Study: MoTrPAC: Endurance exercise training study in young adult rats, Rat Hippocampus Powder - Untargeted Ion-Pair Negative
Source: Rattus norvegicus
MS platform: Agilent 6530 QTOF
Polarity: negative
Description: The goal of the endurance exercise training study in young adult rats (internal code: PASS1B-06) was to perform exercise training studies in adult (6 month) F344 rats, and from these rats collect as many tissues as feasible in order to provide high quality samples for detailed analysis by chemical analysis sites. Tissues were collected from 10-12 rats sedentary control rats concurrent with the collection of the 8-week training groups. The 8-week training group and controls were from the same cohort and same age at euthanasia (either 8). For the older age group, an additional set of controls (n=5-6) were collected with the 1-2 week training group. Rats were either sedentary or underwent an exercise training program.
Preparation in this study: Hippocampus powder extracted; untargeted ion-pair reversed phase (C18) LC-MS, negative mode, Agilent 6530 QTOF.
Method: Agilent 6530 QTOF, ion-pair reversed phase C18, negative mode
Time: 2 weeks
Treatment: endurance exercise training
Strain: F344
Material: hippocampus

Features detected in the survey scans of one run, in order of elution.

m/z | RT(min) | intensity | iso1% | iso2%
775.035 | 7.87 | 2.1e3 | - | -
1099.071 | 7.87 | 1.8e3 | - | -
1121.052 | 7.87 | 1.7e3 | - | -
465.024 | 7.87 | 1.7e3 | - | -
1053.004 | 7.87 | 1.6e3 | - | -
627.022 | 7.87 | 1.5e3 | - | -
945.038 | 7.87 | 1.4e3 | - | -
907.094 | 7.87 | 1.3e3 | - | -
482.998 | 7.87 | 1.2e3 | - | -
958.997 | 7.87 | 1.2e3 | - | -
422.955 | 7.89 | 6.3e3 | - | -
839.041 | 7.89 | 5.5e3 | - | -
861.027 | 7.89 | 5.5e3 | - | -
691.028 | 7.89 | 4.1e3 | 28 | -
405.032 | 7.89 | 3.9e3 | - | -
1163.079 | 7.89 | 2.6e3 | - | -
789.005 | 7.89 | 2.6e3 | - | -
685.010 | 7.89 | 2.5e3 | - | -
1100.046 | 7.89 | 2.0e3 | - | -
745.031 | 7.89 | 1.8e3 | - | -
481.016 | 7.89 | 1.7e3 | - | -
1037.041 | 7.89 | 1.6e3 | - | -
842.055 | 7.89 | 1.4e3 | - | -
700.154 | 7.89 | 1.3e3 | - | -
528.020 | 7.89 | 1.3e3 | - | -
1135.022 | 7.89 | 1.2e3 | - | -
754.025 | 7.91 | 5.9e3 | - | -
427.013 | 7.91 | 3.7e3 | 29 | -
429.989 | 7.91 | 3.3e3 | - | -
1185.060 | 7.91 | 3.0e3 | 45 | -
1009.049 | 7.91 | 2.9e3 | - | -
1031.030 | 7.91 | 2.9e3 | - | -
509.018 | 7.91 | 2.9e3 | - | -
1113.041 | 7.91 | 1.7e3 | - | -
486.967 | 7.91 | 1.7e3 | - | -
769.992 | 7.91 | 1.7e3 | 45 | -
1036.036 | 7.91 | 1.5e3 | - | -
442.985 | 7.91 | 1.4e3 | - | -
748.008 | 7.92 | 1.7e3 | - | -
530.996 | 7.92 | 1.5e3 | - | -
1056.041 | 7.97 | 5.5e3 | 40 | -
693.010 | 7.97 | 4.6e3 | - | -
1078.024 | 7.97 | 4.0e3 | 42 | -
792.991 | 7.97 | 2.8e3 | - | -
1032.034 | 7.97 | 2.5e3 | 49 | -
1010.050 | 7.97 | 2.2e3 | - | -
1041.033 | 7.97 | 2.1e3 | - | -
1054.015 | 7.97 | 2.1e3 | - | -
1019.048 | 7.97 | 1.6e3 | - | -
1049.070 | 7.99 | 6.0e3 | 45 | -
1034.060 | 7.99 | 5.9e3 | 43 | -
607.027 | 7.99 | 4.4e3 | - | -
1071.050 | 7.99 | 4.2e3 | - | -
1093.036 | 7.99 | 4.0e3 | - | -
59.010 | 7.99 | 2.7e3 | - | -
1087.021 | 7.99 | 2.4e3 | - | -
429.205 | 7.99 | 2.1e3 | - | -
939.004 | 7.99 | 1.3e3 | - | -
790.991 | 7.99 | 1.3e3 | - | -
1102.032 | 8.01 | 6.6e3 | 48 | -
517.001 | 8.01 | 3.7e3 | - | -
717.018 | 8.01 | 3.6e3 | - | -
431.986 | 8.01 | 3.1e3 | - | -
1065.043 | 8.01 | 2.7e3 | - | -
1043.062 | 8.01 | 2.1e3 | 61 | -
1193.031 | 8.01 | 1.7e3 | - | -
1124.010 | 8.01 | 1.6e3 | - | -
847.979 | 8.01 | 1.4e3 | - | -
434.042 | 8.01 | 1.4e3 | - | -
481.977 | 8.01 | 1.2e3 | - | -
845.005 | 8.01 | 1.2e3 | - | -
1135.042 | 8.01 | 1.2e3 | - | -
696.079 | 8.02 | 5.9e3 | 27 | -
817.000 | 8.02 | 4.6e3 | 33 | -
1097.063 | 8.02 | 4.4e3 | 34 | -
532.011 | 8.02 | 4.3e3 | - | -
769.020 | 8.02 | 4.2e3 | - | -
1119.045 | 8.02 | 3.5e3 | - | -
763.007 | 8.02 | 3.2e3 | 19 | -
902.555 | 8.02 | 2.6e3 | - | -
461.945 | 8.02 | 2.4e3 | - | -
1126.035 | 8.02 | 2.3e3 | - | -
697.044 | 8.02 | 2.1e3 | - | -
899.066 | 8.02 | 1.8e3 | - | -
447.997 | 8.02 | 1.7e3 | - | -
537.014 | 8.02 | 1.7e3 | - | -
1076.565 | 8.02 | 1.6e3 | - | -
623.040 | 8.02 | 1.6e3 | - | -
797.073 | 8.02 | 1.4e3 | - | -
188.992 | 8.02 | 1.3e3 | - | -
851.977 | 8.02 | 1.3e3 | - | -
1092.584 | 8.04 | 1.5e3 | - | -
1139.103 | 8.09 | 2.5e3 | - | -
754.060 | 8.09 | 2.3e3 | - | -
323.028 | 8.09 | 1.8e3 | - | -
770.067 | 8.09 | 1.6e3 | 46 | -
482.007 | 8.09 | 1.5e3 | - | -
734.083 | 8.09 | 1.3e3 | - | -
1149.103 | 8.09 | 1.2e3 | - | -
917.047 | 8.10 | 2.2e3 | - | -
848.036 | 8.10 | 2.1e3 | - | -
811.040 | 8.10 | 1.6e3 | - | -
854.052 | 8.10 | 1.6e3 | - | -
845.067 | 8.10 | 1.4e3 | - | -
699.075 | 8.14 | 2.1e3 | 34 | -
721.055 | 8.14 | 1.6e3 | - | -
381.010 | 8.25 | 1.8e3 | - | -
463.011 | 8.27 | 1.9e3 | - | -
505.000 | 8.27 | 1.4e3 | - | -
134.047 | 8.30 | 1.9e3 | - | -
425.973 | 8.30 | 1.2e3 | - | -
356.104 | 8.32 | 1.2e3 | - | -
422.998 | 8.34 | 1.4e3 | - | -
434.073 | 8.35 | 1.7e3 | - | -
116.928 | 8.37 | 1.2e3 | - | -
658.259 | 8.39 | 1.4e3 | - | -
480.986 | 8.39 | 1.2e3 | - | -
589.976 | 8.39 | 1.2e3 | - | -
130.944 | 8.42 | 2.4e3 | - | -
263.024 | 8.42 | 1.5e3 | - | -
59.015 | 8.44 | 4.0e3 | - | -
1169.121 | 8.47 | 5.9e3 | - | -
1106.126 | 8.47 | 3.7e3 | - | -
1163.105 | 8.47 | 3.4e3 | - | -
516.012 | 8.47 | 3.4e3 | - | -
795.064 | 8.47 | 1.8e3 | - | -
1081.141 | 8.49 | 5.1e3 | 76 | -
1056.184 | 8.49 | 3.8e3 | 44 | -
896.615 | 8.49 | 3.5e3 | - | -
670.092 | 8.49 | 2.8e3 | - | -
1080.137 | 8.49 | 2.6e3 | - | -
797.103 | 8.49 | 2.4e3 | 50 | -
1071.154 | 8.49 | 1.9e3 | - | -
576.074 | 8.49 | 1.4e3 | - | -
1035.147 | 8.49 | 1.4e3 | - | -
1087.151 | 8.49 | 1.3e3 | - | -
486.101 | 8.49 | 1.3e3 | - | -
429.062 | 8.50 | 5.7e3 | - | -
63.455 | 8.50 | 4.3e3 | - | -
1096.102 | 8.50 | 4.1e3 | - | -
885.623 | 8.50 | 2.6e3 | - | -
1063.670 | 8.50 | 2.3e3 | - | -
1060.157 | 8.50 | 2.3e3 | - | -
666.102 | 8.50 | 2.2e3 | - | -
809.059 | 8.50 | 2.1e3 | - | -
63.134 | 8.50 | 1.8e3 | - | -
897.114 | 8.50 | 1.8e3 | - | -
103.611 | 8.50 | 1.6e3 | - | -
62.387 | 8.50 | 1.5e3 | - | -
718.109 | 8.50 | 1.3e3 | - | -
628.087 | 8.50 | 1.2e3 | - | -
504.045 | 8.52 | 4.9e3 | 33 | -
61.697 | 8.52 | 3.6e3 | - | -
61.617 | 8.52 | 3.5e3 | - | -
60.063 | 8.52 | 3.4e3 | - | -
61.777 | 8.52 | 3.0e3 | - | -
59.854 | 8.52 | 2.7e3 | - | -
79.386 | 8.52 | 2.5e3 | - | -
62.281 | 8.52 | 2.4e3 | - | -
100.810 | 8.52 | 2.2e3 | - | -
688.495 | 8.52 | 2.2e3 | - | -
62.227 | 8.52 | 2.2e3 | - | -
60.904 | 8.52 | 2.0e3 | - | -
61.855 | 8.52 | 2.0e3 | - | -
102.173 | 8.52 | 2.0e3 | - | -
889.635 | 8.52 | 1.8e3 | - | -
96.970 | 8.52 | 1.8e3 | - | -
81.930 | 8.52 | 1.7e3 | - | -
91.700 | 8.52 | 1.6e3 | - | -
125.942 | 8.52 | 1.5e3 | - | -
75.138 | 8.52 | 1.4e3 | - | -
61.907 | 8.52 | 1.3e3 | - | -
59.880 | 8.54 | 4.8e3 | - | -
60.038 | 8.54 | 4.7e3 | - | -
60.010 | 8.54 | 4.6e3 | - | -
59.909 | 8.54 | 4.5e3 | - | -
124.246 | 8.54 | 4.2e3 | - | -
79.268 | 8.54 | 4.0e3 | - | -
79.329 | 8.54 | 3.9e3 | - | -
61.063 | 8.54 | 3.8e3 | - | -
59.803 | 8.54 | 3.8e3 | - | -
61.115 | 8.54 | 3.7e3 | - | -
61.169 | 8.54 | 3.3e3 | - | -
61.221 | 8.54 | 3.0e3 | - | -
89.744 | 8.54 | 3.0e3 | - | -
89.836 | 8.54 | 2.9e3 | - | -
79.150 | 8.54 | 2.7e3 | - | -
61.010 | 8.54 | 2.6e3 | - | -
100.679 | 8.54 | 2.5e3 | - | -
80.507 | 8.54 | 2.5e3 | - | -
100.744 | 8.54 | 2.4e3 | - | -
100.872 | 8.54 | 2.3e3 | - | -
89.651 | 8.54 | 2.3e3 | - | -
91.794 | 8.54 | 2.2e3 | - | -
80.685 | 8.54 | 2.0e3 | - | -
74.233 | 8.54 | 1.9e3 | - | -
102.238 | 8.54 | 1.8e3 | - | -
106.384 | 8.54 | 1.8e3 | - | -
74.317 | 8.54 | 1.8e3 | - | -
124.457 | 8.54 | 1.8e3 | - | -
89.697 | 8.54 | 1.7e3 | - | -
76.173 | 8.54 | 1.5e3 | - | -
107.578 | 8.54 | 1.5e3 | - | -
1013.163 | 8.54 | 1.5e3 | - | -
90.764 | 8.54 | 1.4e3 | - | -
60.195 | 8.54 | 1.4e3 | - | -
126.686 | 8.54 | 1.4e3 | - | -
51.300 | 8.54 | 1.3e3 | - | -
60.117 | 8.55 | 4.4e3 | - | -
80.565 | 8.55 | 3.4e3 | - | -
80.624 | 8.55 | 2.6e3 | - | -
79.209 | 8.55 | 2.5e3 | - | -
102.108 | 8.55 | 2.3e3 | - | -
61.273 | 8.55 | 2.2e3 | - | -
61.537 | 8.55 | 2.0e3 | - | -
707.137 | 8.55 | 2.0e3 | - | -
443.985 | 8.55 | 1.9e3 | - | -
211.001 | 8.55 | 1.8e3 | - | -
91.888 | 8.55 | 1.7e3 | - | -
60.746 | 8.55 | 1.7e3 | - | -
749.039 | 8.55 | 1.7e3 | - | -
81.990 | 8.55 | 1.5e3 | - | -
90.721 | 8.55 | 1.5e3 | - | -
61.659 | 8.55 | 1.4e3 | - | -
90.814 | 8.55 | 1.4e3 | - | -
91.982 | 8.55 | 1.3e3 | - | -
62.013 | 8.55 | 1.2e3 | - | -
90.860 | 8.55 | 1.2e3 | - | -
125.304 | 8.55 | 1.2e3 | - | -
1059.157 | 8.57 | 5.2e3 | 65 | -
888.633 | 8.57 | 4.5e3 | 69 | -
587.148 | 8.57 | 4.3e3 | 30 | -
78.961 | 8.57 | 3.4e3 | - | -
461.997 | 8.57 | 2.9e3 | - | -
410.054 | 8.57 | 2.4e3 | - | -
1097.103 | 8.57 | 2.3e3 | - | -
319.037 | 8.57 | 2.1e3 | - | -
63.294 | 8.57 | 2.0e3 | - | -
102.305 | 8.57 | 2.0e3 | - | -
81.871 | 8.57 | 1.9e3 | - | -
63.506 | 8.57 | 1.8e3 | - | -
63.373 | 8.57 | 1.8e3 | - | -
93.865 | 8.57 | 1.5e3 | - | -
463.992 | 8.57 | 1.5e3 | - | -
103.545 | 8.57 | 1.4e3 | - | -
62.493 | 8.57 | 1.3e3 | - | -
128.929 | 8.57 | 1.2e3 | - | -
926.332 | 8.57 | 1.2e3 | - | -
899.625 | 8.59 | 4.8e3 | 41 | -
1070.148 | 8.59 | 4.5e3 | 82 | -
1160.140 | 8.59 | 3.8e3 | 46 | -
1081.635 | 8.59 | 3.3e3 | - | -
1098.099 | 8.59 | 3.0e3 | - | -
62.334 | 8.59 | 2.5e3 | - | -
793.046 | 8.59 | 2.4e3 | - | -
62.174 | 8.59 | 2.1e3 | - | -
65.234 | 8.59 | 1.8e3 | - | -
64.637 | 8.59 | 1.7e3 | - | -
67.033 | 8.59 | 1.6e3 | - | -
64.585 | 8.59 | 1.5e3 | - | -
472.083 | 8.59 | 1.4e3 | - | -
430.065 | 8.59 | 1.4e3 | - | -
83.186 | 8.59 | 1.3e3 | - | -
52.854 | 8.59 | 1.3e3 | - | -
63.346 | 8.59 | 1.3e3 | - | -
712.090 | 8.59 | 1.2e3 | - | -
606.085 | 8.60 | 6.2e3 | 24 | -
813.073 | 8.60 | 5.6e3 | 31 | 17
1079.136 | 8.60 | 5.1e3 | - | -
1084.646 | 8.60 | 3.4e3 | - | -
900.124 | 8.60 | 2.6e3 | 77 | -
819.086 | 8.60 | 2.5e3 | 39 | -
507.020 | 8.60 | 2.5e3 | - | -
466.013 | 8.60 | 1.5e3 | - | -
63.535 | 8.60 | 1.5e3 | - | -
953.146 | 8.60 | 1.4e3 | - | -
1077.181 | 8.60 | 1.2e3 | - | -
464.974 | 8.60 | 1.2e3 | - | -
513.036 | 8.62 | 5.3e3 | 27 | -
1100.115 | 8.62 | 4.6e3 | 48 | 30
368.038 | 8.62 | 4.6e3 | - | -
1163.105 | 8.62 | 4.0e3 | 47 | -
794.060 | 8.62 | 3.8e3 | - | -
1182.121 | 8.62 | 2.9e3 | - | -
453.015 | 8.62 | 2.2e3 | - | -
942.113 | 8.62 | 2.2e3 | 76 | -
1118.082 | 8.62 | 1.8e3 | - | -
586.048 | 8.62 | 1.8e3 | - | -
907.609 | 8.62 | 1.7e3 | - | -
1092.133 | 8.62 | 1.5e3 | 92 | -
450.041 | 8.64 | 6.3e3 | - | -
526.028 | 8.64 | 4.1e3 | 27 | -
516.011 | 8.64 | 4.0e3 | - | -
1106.127 | 8.64 | 3.3e3 | 43 | -
835.058 | 8.64 | 2.6e3 | - | -
529.002 | 8.64 | 2.4e3 | - | -
568.045 | 8.64 | 2.3e3 | - | -
816.046 | 8.64 | 2.2e3 | - | -
1185.094 | 8.64 | 2.2e3 | 48 | -
879.039 | 8.64 | 1.6e3 | - | -
710.117 | 8.64 | 1.5e3 | - | -
884.285 | 8.64 | 1.3e3 | - | -
611.004 | 8.64 | 1.2e3 | - | -
885.056 | 8.65 | 3.5e3 | 39 | -
535.018 | 8.65 | 2.8e3 | - | -
915.109 | 8.65 | 2.5e3 | - | -
608.030 | 8.65 | 2.5e3 | - | -
690.033 | 8.65 | 1.9e3 | - | -
822.061 | 8.65 | 1.8e3 | 48 | -
982.019 | 8.65 | 1.7e3 | - | -
937.092 | 8.65 | 1.6e3 | 48 | -
614.047 | 8.65 | 1.5e3 | - | -
537.993 | 8.65 | 1.4e3 | - | -
532.043 | 8.67 | 4.2e3 | 25 | -
1011.309 | 8.67 | 2.5e3 | 47 | -
970.036 | 8.67 | 1.9e3 | 30 | -
560.259 | 8.69 | 2.1e3 | 33 | -
731.088 | 8.69 | 1.4e3 | 42 | -
617.021 | 8.69 | 1.4e3 | - | -
560.079 | 8.69 | 1.4e3 | - | -
600.988 | 8.74 | 1.7e3 | - | -
528.138 | 8.75 | 2.3e3 | 26 | -
853.219 | 8.75 | 2.1e3 | - | -
875.202 | 8.75 | 1.8e3 | 44 | -
897.185 | 8.75 | 1.5e3 | - | -
306.076 | 8.77 | 2.8e3 | 35 | -
666.321 | 8.77 | 1.3e3 | - | -
116.928 | 8.77 | 1.2e3 | - | -
59.015 | 8.79 | 4.7e3 | - | -
422.998 | 8.79 | 1.3e3 | - | -
463.013 | 8.80 | 1.8e3 | - | -
493.241 | 8.80 | 1.4e3 | - | -
1051.948 | 8.80 | 1.2e3 | - | -
130.944 | 8.82 | 2.0e3 | - | -
381.007 | 8.82 | 1.3e3 | - | -
710.345 | 8.84 | 1.2e3 | 49 | -
955.973 | 8.84 | 1.2e3 | - | -
1036.006 | 8.89 | 3.3e3 | 31 | -
484.048 | 8.89 | 2.4e3 | - | -
462.066 | 8.89 | 2.1e3 | - | -
115.004 | 8.94 | 3.8e3 | 14 | -
675.108 | 8.95 | 2.3e3 | - | -
328.046 | 8.97 | 3.0e3 | - | -
528.140 | 8.97 | 1.9e3 | - | -
413.023 | 8.97 | 1.6e3 | - | -
1002.172 | 8.99 | 4.2e3 | 55 | 26
984.162 | 8.99 | 2.2e3 | - | -
1024.155 | 8.99 | 1.8e3 | - | -
996.178 | 8.99 | 1.6e3 | - | -
962.181 | 9.00 | 4.7e3 | 41 | 22
844.359 | 9.00 | 2.8e3 | 53 | -
740.087 | 9.00 | 2.6e3 | 35 | -
677.091 | 9.00 | 2.4e3 | - | -
671.076 | 9.00 | 2.1e3 | 45 | -
650.096 | 9.00 | 2.0e3 | - | -
1118.306 | 9.00 | 2.0e3 | 90 | -
950.189 | 9.00 | 1.6e3 | 90 | -
734.065 | 9.00 | 1.5e3 | - | -
753.082 | 9.00 | 1.5e3 | - | -
871.176 | 9.00 | 1.4e3 | - | -
1101.745 | 9.00 | 1.2e3 | 96 | -
652.171 | 9.02 | 3.0e3 | 42 | -
928.210 | 9.02 | 1.7e3 | 76 | -
1090.753 | 9.02 | 1.5e3 | 103 | -
939.205 | 9.02 | 1.5e3 | 81 | -
731.104 | 9.04 | 1.8e3 | - | -
974.204 | 9.05 | 1.7e3 | - | -
261.073 | 9.07 | 3.4e3 | - | -
948.174 | 9.07 | 2.0e3 | - | -
1091.254 | 9.07 | 1.5e3 | - | -
977.197 | 9.07 | 1.4e3 | - | -
928.712 | 9.07 | 1.3e3 | 100 | -
649.094 | 9.09 | 6.2e3 | - | -
667.064 | 9.09 | 3.8e3 | 31 | 47
601.217 | 9.09 | 2.8e3 | 52 | -
564.290 | 9.09 | 2.2e3 | - | -
395.087 | 9.09 | 2.0e3 | - | -
802.311 | 9.09 | 1.5e3 | - | -
482.102 | 9.09 | 1.4e3 | - | -
554.123 | 9.10 | 6.5e3 | 21 | 20
247.058 | 9.10 | 2.8e3 | - | -
773.198 | 9.10 | 2.6e3 | 31 | -
1007.239 | 9.10 | 1.8e3 | 55 | 59
661.127 | 9.10 | 1.6e3 | - | -
303.119 | 9.10 | 1.6e3 | - | -
1102.244 | 9.10 | 1.4e3 | 64 | -
895.204 | 9.10 | 1.4e3 | - | -
1166.275 | 9.10 | 1.2e3 | 57 | -
1029.218 | 9.10 | 1.2e3 | - | -
881.192 | 9.12 | 1.7e3 | 42 | -
903.174 | 9.12 | 1.3e3 | 67 | -
983.994 | 9.14 | 4.3e3 | - | -
762.067 | 9.14 | 1.7e3 | - | -
733.050 | 9.14 | 1.5e3 | - | -
609.131 | 9.14 | 1.4e3 | - | -
1097.255 | 9.15 | 2.8e3 | 40 | 34
1119.234 | 9.15 | 2.0e3 | - | -
1038.023 | 9.17 | 4.8e3 | 35 | -
279.010 | 9.17 | 3.4e3 | - | -
1148.222 | 9.17 | 1.6e3 | - | -
